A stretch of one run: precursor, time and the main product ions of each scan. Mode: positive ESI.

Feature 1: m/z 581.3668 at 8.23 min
MINOR (4-15%) at m/z 87.979; 156.955; 157.104; 184.888; 235.023; 244.843; 253.169; 263.051; 310.835; 313.276; 327.235; 341.263; 344.775; 349.963; 363.060; 371.258; 390.207; 396.096; 452.320; 499.210; 570.370.
DOMINANT (above 50% of base peak) at m/z 581.364.

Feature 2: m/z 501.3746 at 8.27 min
MINOR (4-15%) at m/z 80.949; 143.026; 157.045; 164.926; 172.097; 174.008; 184.889; 207.014; 207.967; 212.977; 217.179; 250.937; 275.209; 302.909; 316.826; 365.006; 388.888; 398.240; 407.799; 453.556; 456.278.
DOMINANT (above 50% of base peak) at m/z 501.374.

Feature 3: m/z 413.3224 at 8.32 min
MINOR (4-15%) at m/z 83.088; 87.044; 106.979; 124.087; 126.978; 135.107; 140.908; 145.102; 162.105; 166.098; 172.099; 191.008; 191.137; 192.142; 195.027; 217.103; 230.899; 255.112; 259.132; 323.164; 411.223.
DOMINANT (above 50% of base peak) at m/z 413.324.

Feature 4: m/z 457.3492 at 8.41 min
MINOR (4-15%) at m/z 107.965; 124.937; 142.950; 149.102; 151.078; 161.095; 163.109; 167.184; 172.034; 184.892; 186.110; 190.879; 191.107; 193.049; 248.039; 270.317; 277.145; 309.890; 384.997; 455.437.
MAJOR (15-50%) at m/z 165.092.
DOMINANT (above 50% of base peak) at m/z 457.350.

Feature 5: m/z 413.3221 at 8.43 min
MINOR (4-15%) at m/z 93.067; 107.967; 115.906; 149.098; 150.039; 159.110; 174.988; 176.012; 184.887; 185.975; 225.180; 238.209; 269.060; 287.208; 287.234; 296.164; 299.101; 323.199; 330.156; 337.172; 357.193.
DOMINANT (above 50% of base peak) at m/z 413.324.

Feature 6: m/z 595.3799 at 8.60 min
MINOR (4-15%) at m/z 80.948; 97.103; 128.949; 141.095; 164.919; 172.096; 186.113; 198.871; 203.038; 225.896; 229.048; 242.847; 260.940; 271.030; 327.334; 328.864; 337.092; 337.921; 345.185; 452.785; 453.327.
DOMINANT (above 50% of base peak) at m/z 595.382.

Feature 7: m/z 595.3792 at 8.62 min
TRACE (below 4%) at m/z 592.410.
MINOR (4-15%) at m/z 104.112; 107.962; 128.958; 133.086; 156.947; 180.106; 184.889; 215.130; 232.051; 291.092; 310.309; 316.805; 332.853; 358.942; 381.331; 416.707; 431.103; 474.761; 510.312; 550.163.
DOMINANT (above 50% of base peak) at m/z 595.381.

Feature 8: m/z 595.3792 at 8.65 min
MINOR (4-15%) at m/z 106.017; 123.937; 163.907; 178.899; 184.891; 191.019; 209.087; 209.847; 212.085; 226.955; 242.844; 245.111; 247.854; 266.944; 298.101; 310.305; 322.932; 334.098; 466.111; 469.239; 509.298.
DOMINANT (above 50% of base peak) at m/z 595.381.

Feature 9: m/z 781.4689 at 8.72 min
TRACE (below 4%) at m/z 151.044; 172.096; 201.115; 242.841; 309.183; 337.304; 338.163; 343.765; 355.069; 365.112; 366.759; 368.936; 491.673; 533.072; 540.724; 549.334; 549.399; 555.445; 556.843; 621.072.
MINOR (4-15%) at m/z 212.122.
DOMINANT (above 50% of base peak) at m/z 781.469.

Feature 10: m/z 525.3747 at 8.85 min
MINOR (4-15%) at m/z 130.091; 133.079; 158.070; 171.104; 175.130; 189.133; 199.090; 203.031; 208.071; 213.131; 219.079; 238.050; 239.103; 257.103; 283.176; 289.223; 301.147; 462.166; 468.104; 478.820; 522.604.
DOMINANT (above 50% of base peak) at m/z 525.374.

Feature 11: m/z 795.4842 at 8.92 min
MINOR (4-15%) at m/z 107.971; 129.055; 149.039; 176.083; 215.182; 228.020; 230.135; 264.848; 279.876; 284.814; 288.189; 321.272; 332.937; 341.272; 344.781; 428.725; 431.302; 455.900; 619.572; 670.340; 792.828.
DOMINANT (above 50% of base peak) at m/z 795.487.

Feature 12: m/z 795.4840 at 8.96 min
TRACE (below 4%) at m/z 172.099; 196.130; 203.031; 223.887; 248.026; 264.840; 325.803; 337.147; 350.160; 370.113; 398.982; 404.325; 404.753; 426.197; 427.700; 460.833; 527.660; 547.815; 758.500; 793.472.
MINOR (4-15%) at m/z 267.123.
DOMINANT (above 50% of base peak) at m/z 795.483.

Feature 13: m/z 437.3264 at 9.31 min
MINOR (4-15%) at m/z 137.030; 142.922; 161.082; 183.144; 184.877; 192.053; 197.992; 200.860; 201.081; 228.154; 229.987; 243.193; 255.057; 256.288; 257.255; 299.113; 302.156; 305.810; 334.096; 394.385.
MAJOR (15-50%) at m/z 218.993.
DOMINANT (above 50% of base peak) at m/z 437.325.

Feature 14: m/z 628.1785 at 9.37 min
MINOR (4-15%) at m/z 149.043; 224.058; 226.041; 267.993; 286.008; 301.048; 372.091.
MAJOR (15-50%) at m/z 167.050; 225.040; 281.051; 285.002; 287.005; 299.054; 300.053; 356.060; 357.060; 359.021; 360.016; 371.091; 429.075.
DOMINANT (above 50% of base peak) at m/z 223.060; 355.060.

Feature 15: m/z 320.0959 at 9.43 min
MINOR (4-15%) at m/z 130.066; 134.030; 134.094; 146.093; 148.116; 151.090; 162.092; 169.084; 177.143; 186.020; 189.168; 237.105; 247.127; 253.115; 258.111; 263.146; 278.141; 279.160; 287.230.
MAJOR (15-50%) at m/z 254.110.
DOMINANT (above 50% of base peak) at m/z 176.140; 252.110.

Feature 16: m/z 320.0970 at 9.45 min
MINOR (4-15%) at m/z 119.050; 119.074; 123.077; 134.095; 157.072; 158.092; 171.094; 177.143; 181.089; 197.056; 211.072; 211.095; 223.099; 234.173; 253.110; 262.123; 273.130; 305.147.
MAJOR (15-50%) at m/z 117.063; 176.142; 254.103.
DOMINANT (above 50% of base peak) at m/z 252.109.

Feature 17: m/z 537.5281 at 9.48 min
MINOR (4-15%) at m/z 90.989; 102.078; 116.993; 149.047; 162.899; 184.047; 191.088; 225.105; 254.245; 281.293; 284.036; 284.814; 299.302; 300.304; 309.319; 371.108; 376.232; 381.812; 403.118; 492.537.
MAJOR (15-50%) at m/z 283.281.
DOMINANT (above 50% of base peak) at m/z 282.278.

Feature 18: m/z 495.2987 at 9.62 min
MINOR (4-15%) at m/z 109.048; 157.020; 169.995; 177.090; 189.081; 204.089; 207.122; 211.093; 213.006; 231.041; 239.131; 267.126; 272.978; 282.159; 329.178; 332.005; 357.016; 411.210; 441.811; 456.902.
MAJOR (15-50%) at m/z 162.054.
DOMINANT (above 50% of base peak) at m/z 495.297.

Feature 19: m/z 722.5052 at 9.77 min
TRACE (below 4%) at m/z 274.173; 383.141; 413.265; 440.210; 497.262; 609.400; 684.139; 685.568.
MINOR (4-15%) at m/z 439.206; 496.269; 552.338; 608.398; 663.455; 664.458; 686.443.
MAJOR (15-50%) at m/z 495.265; 551.329; 607.391.
DOMINANT (above 50% of base peak) at m/z 685.437.

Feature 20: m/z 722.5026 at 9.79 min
TRACE (below 4%) at m/z 192.176; 497.270; 553.340; 609.404; 685.786; 686.441; 703.448.
MINOR (4-15%) at m/z 439.200; 496.268; 552.335; 608.393; 663.455; 664.455.
MAJOR (15-50%) at m/z 495.268; 551.328; 607.394.
DOMINANT (above 50% of base peak) at m/z 685.437.

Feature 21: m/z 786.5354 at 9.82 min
MINOR (4-15%) at m/z 82.944; 107.969; 126.091; 186.130; 284.155; 284.813; 496.274; 497.273; 607.446; 608.446; 616.555; 621.046; 663.280; 664.464.
MAJOR (15-50%) at m/z 123.095; 124.109; 125.084; 439.202; 551.333; 607.390; 663.447.
DOMINANT (above 50% of base peak) at m/z 124.087.

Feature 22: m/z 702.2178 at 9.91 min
MINOR (4-15%) at m/z 110.073; 149.045; 167.060; 207.036; 225.049; 235.113; 287.007; 303.021; 344.033; 372.114; 374.082; 415.041.
MAJOR (15-50%) at m/z 223.065; 267.000; 281.053; 285.013; 359.038; 360.035; 371.105; 429.091.
DOMINANT (above 50% of base peak) at m/z 299.064; 355.072.

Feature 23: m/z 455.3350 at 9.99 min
MINOR (4-15%) at m/z 95.087; 101.096; 128.065; 166.122; 177.023; 181.134; 184.892; 186.112; 193.028; 201.101; 248.083; 271.319; 289.135; 302.837; 319.181; 373.000; 399.146; 408.445; 414.282; 455.339.
MAJOR (15-50%) at m/z 176.020.
DOMINANT (above 50% of base peak) at m/z 175.018.

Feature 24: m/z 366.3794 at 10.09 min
MINOR (4-15%) at m/z 82.945; 88.078; 100.110; 116.107; 144.146; 165.983; 166.985; 168.044; 191.182; 197.082; 198.121; 199.969; 226.115; 239.101; 250.105; 255.059; 265.979; 320.156; 325.145.
MAJOR (15-50%) at m/z 285.303; 366.378.
DOMINANT (above 50% of base peak) at m/z 284.299.

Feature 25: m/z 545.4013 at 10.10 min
MINOR (4-15%) at m/z 115.019; 161.132; 165.024; 175.020; 187.124; 193.016; 242.851; 266.091; 291.162; 301.024; 303.191; 319.229; 345.247; 401.300; 417.291; 531.421.
MAJOR (15-50%) at m/z 185.116; 305.145; 406.243.
DOMINANT (above 50% of base peak) at m/z 265.086; 405.245; 545.401.

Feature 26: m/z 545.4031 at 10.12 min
MINOR (4-15%) at m/z 120.964; 128.967; 167.108; 167.187; 175.038; 187.135; 193.018; 207.149; 306.150; 319.130; 337.193; 357.008; 494.018; 543.394.
MAJOR (15-50%) at m/z 146.986; 185.118; 266.089; 305.145; 405.247; 406.255.
DOMINANT (above 50% of base peak) at m/z 265.086; 545.403.

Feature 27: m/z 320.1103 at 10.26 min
MINOR (4-15%) at m/z 132.086; 133.092; 153.126; 157.085; 158.071; 159.107; 160.120; 163.153; 165.076; 177.099; 184.057; 233.898; 237.120; 245.119; 253.122; 262.122; 265.092; 277.108; 280.135.
MAJOR (15-50%) at m/z 176.148; 254.121.
DOMINANT (above 50% of base peak) at m/z 252.121.

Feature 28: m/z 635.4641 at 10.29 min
MINOR (4-15%) at m/z 119.081; 142.944; 159.123; 192.000; 207.133; 218.099; 219.125; 241.053; 241.151; 249.089; 249.173; 264.271; 296.206; 317.188; 323.082; 411.147; 419.042; 495.320; 509.314; 630.866; 633.442.
DOMINANT (above 50% of base peak) at m/z 635.463.

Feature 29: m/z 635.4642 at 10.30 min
MINOR (4-15%) at m/z 124.090; 140.917; 154.093; 162.051; 167.088; 181.056; 184.891; 219.011; 219.040; 227.108; 237.014; 309.142; 325.162; 343.129; 343.283; 363.255; 367.221; 388.165; 455.199; 509.310; 633.449.
DOMINANT (above 50% of base peak) at m/z 635.463.

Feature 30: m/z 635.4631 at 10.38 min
TRACE (below 4%) at m/z 85.070; 107.971; 119.057; 173.080; 185.091; 191.106; 227.038; 262.873; 295.194; 300.112; 363.257; 368.998; 384.179; 387.252; 399.051; 453.227; 465.194; 559.345; 633.442; 633.620.
MINOR (4-15%) at m/z 509.318.
DOMINANT (above 50% of base peak) at m/z 635.461.

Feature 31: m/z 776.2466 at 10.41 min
MINOR (4-15%) at m/z 225.053; 267.006; 268.987; 281.063; 361.035; 445.134.
MAJOR (15-50%) at m/z 149.047; 223.067; 285.017; 299.070; 341.023; 356.078; 357.078; 359.036; 371.105; 372.117; 429.095; 430.091; 431.098; 446.129; 447.136.
DOMINANT (above 50% of base peak) at m/z 355.079.

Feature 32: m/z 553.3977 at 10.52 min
TRACE (below 4%) at m/z 107.973; 124.087; 152.082; 167.059; 190.904; 242.864; 266.183; 280.271; 312.184; 347.185; 404.189; 550.633; 551.275.
MINOR (4-15%) at m/z 182.062; 264.203; 315.185; 316.190; 551.369.
MAJOR (15-50%) at m/z 263.201; 314.188.
DOMINANT (above 50% of base peak) at m/z 313.186; 553.397.

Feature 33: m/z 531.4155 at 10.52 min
MINOR (4-15%) at m/z 77.009; 85.105; 97.102; 106.999; 115.024; 119.017; 123.010; 128.157; 133.035; 159.011; 167.082; 175.082; 177.025; 205.080; 241.218; 273.190; 274.045; 274.200; 363.220; 529.385.
MAJOR (15-50%) at m/z 345.216.
DOMINANT (above 50% of base peak) at m/z 105.002.

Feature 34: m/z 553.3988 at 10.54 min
TRACE (below 4%) at m/z 312.178; 315.190; 551.367.
MINOR (4-15%) at m/z 263.204.
MAJOR (15-50%) at m/z 314.188; 553.399.
DOMINANT (above 50% of base peak) at m/z 313.186.

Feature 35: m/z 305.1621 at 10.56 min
MINOR (4-15%) at m/z 103.053; 108.057; 112.114; 113.062; 123.059; 138.079; 146.088; 149.047; 150.112; 163.081; 166.105; 179.064; 180.098; 185.087; 189.032; 231.181; 252.133; 263.126; 275.161; 279.160; 303.145.
DOMINANT (above 50% of base peak) at m/z 305.162.

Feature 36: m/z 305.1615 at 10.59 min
MINOR (4-15%) at m/z 113.062; 121.041; 132.069; 146.074; 150.129; 152.108; 158.098; 162.108; 163.155; 169.084; 194.867; 203.111; 204.115; 217.109; 231.135; 240.141; 244.172; 249.092; 249.153; 303.087; 303.144.
DOMINANT (above 50% of base peak) at m/z 305.162.

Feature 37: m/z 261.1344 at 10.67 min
MINOR (4-15%) at m/z 145.078; 147.070; 148.089; 151.090; 163.157; 165.105; 173.117; 174.099; 176.094; 200.118; 222.061; 245.120; 259.145.
MAJOR (15-50%) at m/z 106.068; 124.086; 135.102; 144.098; 150.067; 160.106; 204.120; 259.117.
DOMINANT (above 50% of base peak) at m/z 261.134.

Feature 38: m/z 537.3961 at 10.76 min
MINOR (4-15%) at m/z 198.125; 213.165; 214.887; 223.071; 223.107; 241.120; 269.000; 281.301; 282.021; 299.303; 301.204; 314.092; 340.154; 369.207; 371.054; 389.296; 440.424; 453.166; 491.867; 529.745; 535.540.
DOMINANT (above 50% of base peak) at m/z 537.398.

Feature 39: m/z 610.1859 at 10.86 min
MINOR (4-15%) at m/z 167.055; 222.081; 283.055; 286.011; 287.009; 301.062; 342.018; 359.036; 373.089; 415.034; 421.001.
MAJOR (15-50%) at m/z 147.068; 149.045; 221.085; 239.097; 267.001; 281.051; 285.008; 299.061; 356.075; 357.069.
DOMINANT (above 50% of base peak) at m/z 355.072.

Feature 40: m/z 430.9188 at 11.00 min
MINOR (4-15%) at m/z 159.029; 160.086; 162.059; 172.033; 184.893; 193.080; 193.135; 198.101; 202.089; 228.955; 243.951; 252.882; 288.193; 309.096; 314.066; 335.078; 347.139; 429.255.
MAJOR (15-50%) at m/z 90.992; 226.953.
DOMINANT (above 50% of base peak) at m/z 90.978; 158.967.

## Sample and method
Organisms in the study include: Homo sapiens, Rattus norvegicus
MS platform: maXis
Preparation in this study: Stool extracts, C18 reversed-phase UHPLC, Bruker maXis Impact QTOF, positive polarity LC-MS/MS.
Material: stool
Method: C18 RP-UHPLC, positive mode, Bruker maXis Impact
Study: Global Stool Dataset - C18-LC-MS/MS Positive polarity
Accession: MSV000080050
